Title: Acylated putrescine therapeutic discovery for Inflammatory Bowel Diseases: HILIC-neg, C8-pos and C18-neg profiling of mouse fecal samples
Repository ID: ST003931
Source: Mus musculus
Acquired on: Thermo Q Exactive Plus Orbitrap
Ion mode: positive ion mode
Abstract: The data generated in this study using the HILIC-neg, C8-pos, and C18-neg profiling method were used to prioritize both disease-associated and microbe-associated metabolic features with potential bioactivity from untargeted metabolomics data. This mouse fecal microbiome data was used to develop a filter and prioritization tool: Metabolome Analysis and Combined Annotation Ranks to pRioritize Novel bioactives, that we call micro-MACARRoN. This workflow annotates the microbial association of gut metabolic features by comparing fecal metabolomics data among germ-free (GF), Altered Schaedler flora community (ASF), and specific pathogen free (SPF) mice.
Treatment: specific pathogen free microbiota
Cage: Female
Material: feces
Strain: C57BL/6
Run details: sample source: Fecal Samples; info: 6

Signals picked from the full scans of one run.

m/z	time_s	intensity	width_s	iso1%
408.310	251	2.7e6	6	28
411.301	252	4.5e6	5	47
399.250	252	4.0e6	5	20
332.315	252	2.8e6	7	21
804.567	252	2.6e6	5	46
402.787	252	2.1e6	5	40
543.379	252	1.9e6	4	57
477.340	253	2.8e6	4	53
455.327	253	2.6e6	4	52
499.353	253	2.6e6	4	53
521.366	253	2.4e6	4	-
295.226	253	4.5e6	5	20
277.216	253	2.4e6	6	18
318.300	253	3.0e6	3	20
297.203	254	5.1e6	3	17
300.289	256	1.1e7	3	20
282.279	256	5.2e6	3	21
322.271	256	6.2e6	3	19
354.336	256	2.0e6	9	-
330.209	256	2.7e6	6	20
355.284	259	1.8e6	7	22
395.277	259	4.9e6	6	-
279.232	260	4.5e6	6	21
550.387	260	2.7e6	4	59
572.400	260	2.2e6	4	60
304.248	260	2.0e6	5	-
330.336	260	5.6e7	7	22
528.374	260	3.0e6	4	55
440.322	260	3.8e6	6	53
484.348	260	2.8e6	5	50
506.361	260	3.1e6	4	58
324.287	263	2.5e6	5	21
302.305	263	1.0e7	3	20
286.310	264	7.1e6	7	20
300.289	264	4.4e6	4	-
424.341	266	5.2e6	4	29
451.352	266	2.0e6	3	27
785.592	267	3.9e7	2	52
807.573	267	2.6e7	3	55
339.268	267	4.1e6	3	23
410.326	267	1.4e8	3	27
357.278	267	8.4e7	3	25
415.281	267	1.3e7	6	27
375.289	267	9.0e6	3	27
297.242	267	2.4e6	5	20
691.550	268	2.4e6	3	47
263.237	268	6.7e6	5	20
535.382	268	2.7e6	5	65
579.408	268	2.5e6	5	59
713.532	268	2.4e6	4	44
601.421	268	1.9e6	5	64
281.247	268	1.5e7	5	19
583.255	268	2.1e6	4	41
557.897	268	2.0e6	4	-
316.284	269	2.5e6	5	22
513.369	269	2.3e6	5	55
469.343	269	1.9e6	6	53
321.240	269	1.0e7	3	19
356.352	269	9.1e6	8	23
299.258	269	5.3e6	7	18
557.395	269	2.5e6	6	-
344.225	269	2.0e6	6	-
590.426	271	3.1e6	8	36
326.269	271	2.2e6	6	21
546.400	271	7.0e6	7	31
458.347	272	1.7e7	7	26
502.374	272	1.2e7	7	32
397.294	272	2.0e6	7	24
414.321	272	1.5e7	7	24
370.295	272	9.6e6	6	25
313.273	273	6.7e6	4	20
400.342	274	2.4e6	4	27
236.071	275	7.4e6	11	11
630.442	278	2.0e6	5	67
586.416	278	2.5e6	6	66
608.429	278	2.3e6	5	63
564.403	279	2.7e6	6	-
542.390	279	1.9e6	6	60
467.313	280	6.6e6	6	30
375.250	280	3.8e6	4	24
427.321	280	2.5e6	4	33
538.317	280	2.1e6	7	32
353.268	280	2.6e6	4	23
325.235	281	6.2e7	5	18
303.253	281	4.4e7	4	18
285.242	281	3.2e7	4	18
627.480	281	1.1e7	3	36
320.279	281	7.8e6	4	18
334.295	281	1.9e6	4	22
520.340	282	2.4e6	4	33
468.389	282	2.3e6	7	29
283.263	283	3.1e7	4	20
265.252	283	8.9e6	3	19
318.300	283	5.3e6	4	22
323.255	283	9.7e6	4	20
424.363	283	2.8e6	7	25
426.357	284	1.9e6	5	31
502.316	285	6.5e7	3	33
485.290	285	3.2e7	3	32
543.343	285	8.0e6	4	33
516.332	285	8.0e6	3	36
528.312	285	2.3e6	3	33
507.271	286	4.4e6	4	31
351.250	287	2.3e6	4	25
358.368	287	1.0e7	4	24
615.437	288	1.9e6	6	29
593.424	289	2.3e6	6	25
236.071	291	7.5e6	14	-
352.321	291	3.9e6	6	25
374.303	291	1.9e6	6	-
496.340	292	1.7e7	4	26
324.290	292	7.7e6	4	21
346.272	292	3.5e6	4	22
457.329	294	2.9e6	6	28
339.250	297	4.8e6	5	19
420.332	298	3.9e6	6	-
317.268	298	3.5e6	3	19
393.240	298	2.8e6	6	-
337.273	298	1.5e7	4	22
386.326	298	4.8e6	4	23
245.226	298	4.4e6	4	20
398.307	298	2.4e6	4	23
299.258	298	2.1e6	3	19
355.284	298	4.6e7	4	24
263.237	298	1.6e7	4	20
739.529	298	2.0e6	3	49
377.266	298	7.4e7	5	23
372.311	298	2.0e7	3	23
336.326	298	2.5e6	7	25
622.445	300	1.8e6	6	71
300.290	302	2.2e6	5	19
459.344	302	2.4e6	5	29
522.355	303	3.1e6	5	31
437.362	303	2.0e6	5	28
325.271	304	2.2e6	4	19
296.258	304	4.1e6	4	20
256.263	305	4.2e7	5	17
278.245	305	5.9e6	5	17
428.373	305	2.2e6	4	32
455.334	306	3.0e6	5	28
471.345	309	6.7e6	3	31
532.337	309	3.7e6	4	30
510.355	309	4.9e7	4	28
566.348	310	2.3e6	5	34
431.352	310	1.9e6	5	32
651.465	310	2.0e6	5	67
480.344	311	3.2e6	3	31
399.326	311	3.0e6	3	32
362.326	311	8.8e6	11	-
374.306	311	8.2e6	5	-
388.322	311	4.1e6	4	24
452.373	311	2.7e6	5	35
727.599	311	2.6e6	3	36
373.311	311	2.5e6	5	-
438.297	312	3.2e6	5	-
363.329	312	2.0e6	5	-
375.310	313	1.9e6	5	-
686.573	313	3.5e7	8	44
713.510	313	5.0e6	6	-
326.306	313	2.9e6	4	-
331.284	314	2.3e9	5	21
313.273	314	1.2e9	4	21
348.310	314	6.9e8	5	21
353.266	314	3.4e8	7	21
239.237	314	8.3e7	5	19
257.247	314	3.3e7	5	18
221.226	314	1.1e7	4	18
515.396	314	1.0e7	2	61
271.263	314	1.0e7	4	16
683.543	315	1.4e8	6	41
691.528	315	2.6e7	6	43
680.534	315	7.5e6	2	92
745.513	315	5.3e6	6	47
688.579	315	3.7e6	8	-
654.332	315	3.2e6	4	46
714.514	315	2.2e6	6	-
690.532	315	7.6e6	4	-
369.239	315	7.6e6	8	18
415.237	316	2.6e6	9	-
685.577	317	8.8e6	8	-
282.279	317	4.4e6	4	23
388.322	318	4.0e6	6	-
712.589	319	3.7e6	3	44
357.299	320	4.3e7	5	24
374.326	320	7.0e6	9	23
339.289	320	1.5e7	4	23
265.252	320	6.3e6	5	22
717.544	320	2.8e6	5	42
709.560	320	6.2e6	3	46
379.282	321	1.9e7	8	24
346.274	321	1.3e7	4	23
322.274	323	1.2e7	4	23
379.263	323	2.5e6	5	26
351.229	323	2.2e6	4	26
298.274	324	7.0e6	4	23
303.229	324	3.0e6	4	21
319.194	324	2.4e6	5	21
325.211	324	4.7e6	4	20
327.229	324	4.1e6	5	21
599.434	324	3.5e6	4	39
